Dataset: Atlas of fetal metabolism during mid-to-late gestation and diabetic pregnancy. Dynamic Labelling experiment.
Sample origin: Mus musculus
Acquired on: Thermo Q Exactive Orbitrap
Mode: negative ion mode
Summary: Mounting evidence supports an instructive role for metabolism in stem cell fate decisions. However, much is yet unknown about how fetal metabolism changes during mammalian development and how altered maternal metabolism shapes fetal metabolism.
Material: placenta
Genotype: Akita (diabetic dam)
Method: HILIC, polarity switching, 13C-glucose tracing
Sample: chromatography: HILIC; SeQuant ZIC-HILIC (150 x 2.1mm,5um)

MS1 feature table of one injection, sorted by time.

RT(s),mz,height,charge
447,225.0978,6.0e4,-
447,410.0965,5.2e4,-
447,307.9696,3.9e4,-
447,301.9644,3.6e4,-
447,291.9958,3.0e4,-
447,215.0449,2.4e4,-
447,278.8506,2.1e4,-
447,96.9912,1.8e4,-
447,99.9243,1.6e4,-
447,323.1081,1.6e4,-
450,310.9926,1.8e5,-
450,295.0186,9.9e4,-
450,342.8238,7.6e4,-
450,382.0986,6.6e4,-
450,316.0330,5.6e4,-
450,144.0762,4.5e4,-
450,398.7899,4.0e4,-
450,414.7638,2.6e4,-
450,480.7351,2.0e4,-
450,360.7958,1.7e4,-
450,166.0598,1.6e4,-
453,190.0164,1.7e5,-
453,152.0102,1.3e5,-
453,168.0415,1.2e5,-
453,115.0488,7.3e4,-
453,260.0060,6.8e4,-
453,118.9500,4.9e4,-
453,227.9724,4.8e4,-
453,250.0920,3.4e4,-
453,252.0377,3.0e4,-
453,84.0440,2.8e4,-
453,136.9606,2.7e4,-
453,148.0597,2.6e4,-
453,152.9344,2.4e4,-
453,327.9356,2.0e4,-
453,245.9901,1.9e4,-
453,168.0085,1.9e4,-
453,344.8217,1.5e4,-
453,228.0628,1.5e4,-
456,95.9602,7.4e4,-
456,306.0483,5.3e4,-
456,331.9153,3.6e4,-
456,180.9503,3.2e4,-
456,347.8890,3.2e4,-
456,413.8605,2.4e4,-
456,274.0324,1.7e4,-
456,313.0516,1.7e4,-
456,557.0776,1.6e4,-
456,146.9859,1.2e4,-
456,125.8985,1.2e4,-
459,480.1811,6.5e4,-
459,316.1135,6.2e4,-
459,275.9491,5.7e4,-
459,194.0032,5.4e4,-
459,236.0637,2.8e4,-
459,162.0756,2.2e4,-
459,372.0797,2.1e4,-
459,244.0320,2.0e4,-
459,159.0647,1.9e4,-
459,208.9844,9.7e3,-
463,260.8786,1.1e5,-
463,174.0150,5.3e4,-
463,382.8162,4.5e4,-
463,308.0974,4.0e4,-
463,296.0852,3.8e4,-
463,312.0590,3.7e4,-
463,208.9609,3.5e4,-
463,448.7875,2.7e4,-
463,356.1059,2.7e4,-
463,258.0583,2.6e4,-
463,329.0287,2.2e4,-
463,464.7608,2.0e4,-
463,269.8789,1.9e4,-
463,170.0807,1.4e4,-
463,141.0653,1.4e4,-
466,196.0687,8.6e4,-
466,326.8501,8.1e4,-
466,212.0429,6.0e4,-
466,596.0174,4.7e4,-
466,178.9325,4.5e4,-
466,366.8423,3.5e4,-
466,468.0301,2.1e4,-
466,226.9950,2.0e4,-
466,206.9100,1.8e4,-
466,144.0439,1.7e4,-
466,381.2013,1.4e4,-
469,150.0326,1.7e5,-
469,244.9045,1.1e5,-
469,268.0849,9.2e4,-
469,525.0532,9.2e4,-
469,171.0395,7.9e4,-
469,580.0437,7.2e4,-
469,310.8762,5.1e4,-
469,498.0410,5.1e4,-
469,188.0096,5.0e4,-
469,192.9896,4.7e4,-
469,347.9992,4.2e4,-
469,170.9831,4.0e4,-
469,123.9004,3.3e4,-
469,350.8685,2.4e4,-
469,108.0109,2.3e4,-
469,174.9532,2.1e4,-
469,126.0016,1.8e4,-
473,509.0794,1.5e5,-
473,73.0280,1.5e5,-
473,103.0385,1.2e5,-
473,382.9648,9.9e4,-
473,304.0333,9.6e4,-
473,416.0247,8.9e4,-
473,323.0113,7.8e4,-
473,188.9378,5.8e4,-
473,162.9588,4.1e4,-
473,571.0798,2.9e4,-
473,211.9985,2.9e4,-
473,323.0528,2.7e4,-
473,302.0842,2.2e4,-
473,230.0211,2.1e4,-
473,155.9454,1.9e4,-
473,276.1090,1.7e4,-
473,132.0650,1.7e4,-
473,198.9528,1.4e4,-
473,144.1095,1.3e4,-
476,154.9458,1.9e5,-
476,280.0215,1.3e5,-
476,337.0541,1.3e5,-
476,366.9908,1.1e5,-
476,192.0165,8.2e4,-
476,313.0430,7.7e4,-
476,138.0269,5.4e4,-
476,294.0483,4.6e4,-
476,247.9832,4.6e4,-
476,278.0327,4.5e4,-
476,647.0613,4.4e4,-
476,404.9467,4.1e4,-
476,130.0606,3.7e4,-
476,648.1967,3.6e4,-
476,232.9234,3.4e4,-
476,173.9560,3.1e4,-
476,246.1446,2.9e4,-
476,80.7570,2.9e4,-
476,425.1284,2.2e4,-
479,232.0091,1.4e5,-
479,253.0488,1.2e5,-
479,341.1072,1.1e5,1
479,666.0093,1.0e5,-
479,120.9792,7.9e4,-
479,377.0838,7.2e4,-
479,426.1600,7.0e4,-
479,228.9307,5.9e4,-
479,455.1523,3.2e4,-
479,206.9488,2.2e4,-
479,379.0805,2.2e4,-
479,184.9665,1.8e4,-
479,156.0109,1.6e4,-
483,644.0274,1.9e5,1
483,650.0354,1.4e5,-
483,258.0373,1.4e5,-
483,221.0653,1.4e5,-
483,612.0914,1.2e5,-
483,282.0374,1.2e5,-
483,243.0472,1.1e5,-
483,635.1188,1.0e5,-
483,427.0402,1.0e5,-
483,404.1025,4.3e4,-
483,665.1426,4.0e4,-
483,343.1233,2.8e4,-
483,281.0867,2.6e4,-
483,102.0262,2.4e4,-
483,315.0402,2.3e4,-
483,189.0756,1.7e4,-
483,163.0606,1.5e4,-
483,162.0473,1.5e4,-
483,160.9605,1.5e4,-
483,177.0905,1.3e4,-
486,464.0455,1.5e5,-
486,401.0039,1.3e5,-
486,251.0023,9.9e4,-
486,396.1127,7.7e4,-
486,267.9570,6.7e4,-
486,283.9309,6.3e4,-
486,337.0762,4.5e4,-
486,306.0653,3.7e4,-
486,588.0724,3.5e4,-
486,606.0311,3.4e4,-
486,122.0232,3.2e4,-
486,215.0659,1.8e4,-
486,172.9688,1.7e4,-
486,241.2160,1.7e4,-
486,205.1583,1.6e4,-
486,99.0185,1.5e4,-
486,263.0761,1.4e4,-
490,295.9650,1.8e5,-
490,260.0876,1.6e5,-
490,168.9891,1.4e5,-
490,769.0720,1.3e5,-
490,201.9848,1.3e5,-
490,198.0521,1.1e5,-
490,140.0038,1.1e5,-
490,346.9748,9.6e4,-
490,202.0706,9.1e4,-
490,448.1110,8.8e4,1
490,239.0330,8.2e4,-
490,201.0502,6.3e4,-
490,210.9851,6.1e4,-
490,217.9588,5.9e4,-
490,362.9491,5.8e4,-
490,279.9148,5.0e4,-
490,392.0112,4.8e4,-
490,140.0019,4.5e4,-
490,194.9043,4.3e4,-
490,228.0265,3.9e4,-
490,511.1043,3.5e4,-
490,276.0823,3.0e4,-
490,94.9759,2.1e4,-
490,171.9991,2.0e4,-
490,177.0390,1.9e4,-
490,184.0600,1.5e4,-
493,203.0658,2.0e5,-
493,466.0115,1.8e5,-
493,180.0027,1.6e5,-
493,444.0298,1.6e5,-
493,351.0979,1.5e5,-
493,318.9852,1.4e5,-
493,263.9409,1.3e5,-
493,290.9663,1.2e5,-
493,589.0203,1.2e5,-
493,177.9661,1.1e5,-
493,241.9587,9.9e4,-
493,467.0886,6.7e4,-
493,246.0719,6.6e4,-
493,306.9879,6.5e4,-
493,270.9669,6.3e4,-
493,140.0700,5.8e4,-
493,426.0503,5.7e4,-
493,78.9548,5.5e4,-
493,281.9513,4.6e4,-
493,571.1256,3.5e4,-
493,329.0539,2.5e4,-
493,148.0420,2.4e4,-
493,281.2473,2.2e4,-
493,331.0703,2.1e4,-
493,116.9329,1.3e4,-
496,400.9877,2.0e5,-
496,422.9697,1.3e5,-
496,105.0177,1.2e5,-
496,297.9540,1.1e5,-
496,141.0074,7.9e4,-
496,370.0296,4.1e4,-
496,221.0587,3.7e4,-
496,163.0231,3.3e4,-
496,103.0021,3.1e4,-
496,368.0496,2.9e4,-
496,228.0612,2.6e4,-
496,323.0599,2.3e4,-
500,357.9457,2.0e5,-
500,291.0822,1.7e5,-
500,439.0836,1.7e5,-
500,138.9785,1.3e5,-
500,335.9641,9.3e4,-
500,231.0260,8.5e4,-
500,275.9433,8.4e4,-
500,302.0633,8.3e4,-
500,545.9783,7.5e4,-
500,78.9554,7.4e4,-
500,232.0205,7.2e4,-
500,134.9239,6.7e4,-
500,78.9601,4.8e4,-
500,371.1109,4.7e4,-
500,663.0453,4.6e4,-
500,279.9437,4.4e4,-
500,399.0444,4.2e4,-
500,395.9012,3.6e4,-
500,377.9199,3.4e4,-
500,208.0271,3.1e4,-
500,280.0120,3.0e4,-
500,361.9173,2.8e4,-
500,96.9637,2.7e4,-
500,303.9331,2.7e4,-
500,399.9017,2.5e4,-
500,186.1120,2.2e4,-
500,355.0395,2.2e4,-
500,136.9896,1.6e4,-
503,140.9157,1.4e5,-
503,622.0662,1.3e5,-
503,445.0155,1.3e5,-
503,379.9276,1.2e5,-
503,266.0870,1.2e5,-
503,371.0173,9.3e4,-
503,477.9041,7.6e4,-
503,455.9220,7.0e4,-
503,260.1236,5.0e4,-
503,499.8863,4.8e4,-
503,267.0723,4.3e4,-
503,273.1556,3.2e4,-
503,310.5295,2.4e4,-
503,401.9095,2.3e4,-
503,446.9457,2.1e4,-
503,90.0263,1.7e4,-
506,420.0196,1.8e5,-
506,136.9605,1.5e5,-
506,96.9714,1.0e5,-
506,252.9719,7.3e4,-
506,344.0247,6.3e4,-
506,575.8803,5.3e4,-
506,369.0200,4.6e4,-
506,597.8626,3.7e4,-
506,673.8573,3.5e4,-
506,553.8983,2.5e4,-
506,619.8441,1.8e4,-
506,199.0054,1.3e4,-
510,236.9013,2.0e5,-
510,158.9236,1.9e5,-
510,189.0501,1.8e5,-
510,412.8803,1.8e5,-
510,308.0560,1.7e5,-
510,434.8620,1.5e5,-
510,334.8781,1.4e5,-
510,307.1497,1.1e5,-
510,196.8933,1.0e5,-
510,285.0480,1.0e5,-
510,532.8385,9.6e4,-
510,220.8823,8.6e4,-
510,414.8441,8.4e4,-
510,72.9916,7.4e4,-
510,232.9009,7.0e4,-
510,746.2805,6.7e4,-
510,330.8778,5.8e4,-
510,178.8827,5.6e4,-
510,436.8258,5.5e4,-
510,352.8596,5.3e4,-
510,372.1157,5.2e4,-
510,296.1212,5.0e4,-
510,254.9354,4.6e4,-
510,232.1289,4.4e4,-
510,450.8361,4.3e4,-
510,180.8983,4.2e4,-
510,652.7970,4.1e4,-
510,196.9493,3.6e4,-
510,272.9462,3.5e4,-
510,296.8934,3.4e4,-
510,178.9387,3.4e4,-
510,472.8178,3.2e4,-
510,539.9780,2.7e4,-
510,466.9959,2.6e4,-
510,156.9472,2.2e4,-
510,148.9510,2.1e4,-
510,269.2112,1.9e4,-
510,270.0278,1.6e4,-
510,132.9956,1.6e4,-
513,279.5652,1.9e5,2
513,265.0414,1.7e5,-
513,262.0313,1.4e5,-
513,456.8442,1.0e5,-
513,318.8751,8.1e4,-
513,554.8201,7.0e4,-
513,261.0365,6.7e4,-
513,242.0326,5.6e4,-
513,356.8597,5.5e4,-
513,576.8019,5.1e4,-
513,336.0603,5.0e4,-
513,476.9557,4.4e4,-
513,236.8725,4.2e4,-
513,202.1182,4.1e4,-
513,96.9723,3.9e4,-
513,476.8182,3.0e4,-
513,387.1157,3.0e4,-
513,454.8363,2.8e4,-
513,255.0739,2.6e4,-
513,190.9712,2.2e4,-
513,296.8679,2.0e4,-
513,592.7760,1.9e4,-
513,174.9165,1.5e4,-
516,423.0203,1.9e5,-
516,610.1627,1.1e5,-
516,220.8983,1.0e5,-
516,378.9794,9.1e4,-
516,348.0242,6.2e4,-
516,422.0236,5.5e4,-
516,152.9846,4.8e4,-
516,316.9527,4.2e4,-
516,328.9359,3.9e4,-
516,582.1195,3.8e4,-
516,565.0087,3.6e4,-
516,340.8569,3.3e4,-
516,396.8519,3.3e4,-
516,135.0325,3.1e4,-
516,498.9377,3.0e4,-
516,276.8938,2.8e4,-
516,196.9274,2.2e4,-
516,269.0531,2.0e4,-
516,205.1584,1.5e4,-
516,144.1095,1.3e4,-
520,133.0075,1.8e5,-
520,306.0821,9.3e4,-
520,260.8911,9.0e4,-
520,308.9905,6.5e4,-
520,154.9946,5.7e4,-
520,300.8836,3.5e4,-
520,276.8649,3.0e4,-
520,478.8261,2.7e4,-
